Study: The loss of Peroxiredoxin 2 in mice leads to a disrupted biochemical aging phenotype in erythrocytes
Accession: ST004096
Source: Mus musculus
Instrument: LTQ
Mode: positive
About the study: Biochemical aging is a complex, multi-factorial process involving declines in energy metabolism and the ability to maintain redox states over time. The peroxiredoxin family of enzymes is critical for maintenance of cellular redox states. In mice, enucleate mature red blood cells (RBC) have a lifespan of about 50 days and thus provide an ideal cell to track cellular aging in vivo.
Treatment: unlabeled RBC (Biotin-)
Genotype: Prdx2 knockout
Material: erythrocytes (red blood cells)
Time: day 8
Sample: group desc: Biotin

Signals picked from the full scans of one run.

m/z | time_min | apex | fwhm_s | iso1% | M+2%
361.2 | 4.95 | 2.3e4 | 4 | - | -
635.4 | 4.95 | 2.1e4 | 2 | 40 | -
630.3 | 4.95 | 2.0e4 | 2 | 55 | -
436.1 | 4.95 | 1.3e4 | 8 | - | -
460.2 | 4.95 | 8.9e3 | 6 | - | -
160.3 | 4.96 | 3.2e4 | 3 | - | -
971.0 | 4.96 | 2.5e4 | 4 | - | -
518.2 | 4.96 | 2.3e4 | 2 | - | -
449.6 | 4.96 | 2.0e4 | 6 | - | -
473.6 | 4.96 | 1.3e4 | 2 | - | -
679.5 | 4.96 | 1.1e4 | 4 | - | -
520.3 | 4.96 | 7.9e3 | 4 | - | -
348.0 | 4.96 | 4.5e4 | 2 | 35 | -
352.2 | 4.96 | 3.2e4 | 3 | - | -
389.2 | 4.96 | 2.6e4 | 2 | - | -
453.5 | 4.96 | 2.5e4 | 2 | - | -
353.3 | 4.96 | 2.4e4 | 4 | - | -
966.1 | 4.96 | 1.5e4 | 3 | - | -
905.5 | 4.96 | 1.3e4 | 7 | - | -
519.2 | 4.96 | 1.3e4 | 5 | - | -
345.2 | 4.97 | 5.1e4 | 3 | - | -
452.3 | 4.97 | 1.9e4 | 3 | - | -
296.0 | 4.97 | 1.8e4 | 3 | - | -
113.2 | 4.97 | 1.6e4 | 9 | - | -
390.4 | 4.97 | 1.5e4 | 3 | - | -
901.6 | 4.97 | 1.5e4 | 3 | - | -
934.9 | 4.97 | 1.2e4 | 4 | - | -
813.3 | 4.97 | 1.2e4 | 6 | - | -
165.0 | 4.98 | 4.8e4 | 118 | - | -
999.7 | 4.98 | 2.1e4 | 2 | - | -
835.9 | 4.98 | 1.6e4 | 4 | - | -
946.1 | 4.98 | 1.4e4 | 4 | - | -
535.4 | 4.98 | 7.9e3 | 4 | - | -
596.2 | 4.98 | 6.6e3 | 2 | - | -
314.1 | 4.99 | 2.5e4 | 4 | - | -
882.2 | 4.99 | 2.5e4 | 6 | - | -
857.3 | 4.99 | 1.5e4 | 2 | - | -
436.9 | 4.99 | 1.1e4 | 3 | - | -
594.5 | 4.99 | 6.6e3 | 3 | - | -
996.4 | 4.99 | 2.1e4 | 9 | - | -
861.1 | 4.99 | 1.6e4 | 4 | - | -
931.9 | 4.99 | 1.4e4 | 2 | - | -
469.0 | 4.99 | 9.8e3 | 4 | - | -
579.3 | 4.99 | 7.0e3 | 4 | - | -
411.3 | 5.00 | 4.7e4 | 6 | - | -
576.2 | 5.00 | 4.3e4 | 2 | 53 | -
999.6 | 5.00 | 2.7e4 | 3 | - | -
505.4 | 5.00 | 2.6e4 | 3 | 29 | -
500.3 | 5.00 | 2.3e4 | 3 | - | -
930.0 | 5.00 | 1.8e4 | 4 | - | -
607.4 | 5.00 | 1.5e4 | 8 | - | -
887.5 | 5.00 | 1.4e4 | 3 | - | -
637.6 | 5.00 | 1.3e4 | 5 | 66 | -
523.4 | 5.00 | 1.1e4 | 3 | - | -
987.4 | 5.00 | 7.8e3 | 3 | - | -
311.2 | 5.01 | 5.8e4 | 2 | - | -
328.1 | 5.01 | 4.2e4 | 2 | - | -
558.2 | 5.01 | 2.6e4 | 2 | - | -
706.2 | 5.01 | 1.6e4 | 3 | - | -
608.1 | 5.01 | 1.4e4 | 3 | - | -
501.2 | 5.01 | 1.3e4 | 4 | - | -
538.2 | 5.01 | 8.1e3 | 6 | - | -
294.1 | 5.01 | 2.6e4 | 6 | - | -
512.3 | 5.01 | 2.4e4 | 3 | - | -
937.2 | 5.01 | 2.3e4 | 3 | - | -
242.2 | 5.01 | 2.1e4 | 8 | - | -
676.4 | 5.01 | 1.4e4 | 3 | 61 | -
485.2 | 5.01 | 1.3e4 | 15 | - | -
954.8 | 5.01 | 1.0e4 | 3 | - | -
521.1 | 5.01 | 9.7e3 | 3 | - | -
613.3 | 5.01 | 8.6e3 | 3 | - | -
652.5 | 5.01 | 7.6e3 | 2 | - | -
517.4 | 5.02 | 2.7e4 | 2 | - | -
309.2 | 5.02 | 2.5e4 | 3 | - | -
810.3 | 5.02 | 1.9e4 | 9 | - | -
428.2 | 5.02 | 1.8e4 | 4 | - | -
277.1 | 5.02 | 1.8e4 | 8 | - | -
519.7 | 5.02 | 1.2e4 | 5 | - | -
807.2 | 5.02 | 9.4e3 | 3 | - | -
432.0 | 5.03 | 5.9e4 | 2 | - | -
437.1 | 5.03 | 3.7e4 | 2 | - | -
672.4 | 5.03 | 1.1e4 | 3 | - | -
430.2 | 5.03 | 1.0e4 | 4 | - | -
108.2 | 5.03 | 6.8e3 | 5 | - | -
247.3 | 5.04 | 3.9e4 | 2 | - | -
465.3 | 5.04 | 1.4e4 | 3 | - | -
458.1 | 5.04 | 1.3e4 | 3 | - | -
405.5 | 5.04 | 1.3e4 | 4 | - | -
463.6 | 5.04 | 1.2e4 | 4 | - | -
878.3 | 5.04 | 1.0e4 | 4 | - | -
508.7 | 5.04 | 1.0e4 | 4 | - | -
474.3 | 5.04 | 7.5e3 | 8 | - | -
243.2 | 5.04 | 4.4e4 | 3 | - | -
317.3 | 5.04 | 2.5e4 | 7 | - | -
365.2 | 5.04 | 1.7e4 | 12 | - | -
617.2 | 5.04 | 1.4e4 | 2 | - | -
572.2 | 5.04 | 1.3e4 | 6 | - | -
981.2 | 5.04 | 1.3e4 | 5 | - | -
451.1 | 5.04 | 1.3e4 | 7 | - | -
527.4 | 5.04 | 9.3e3 | 5 | - | -
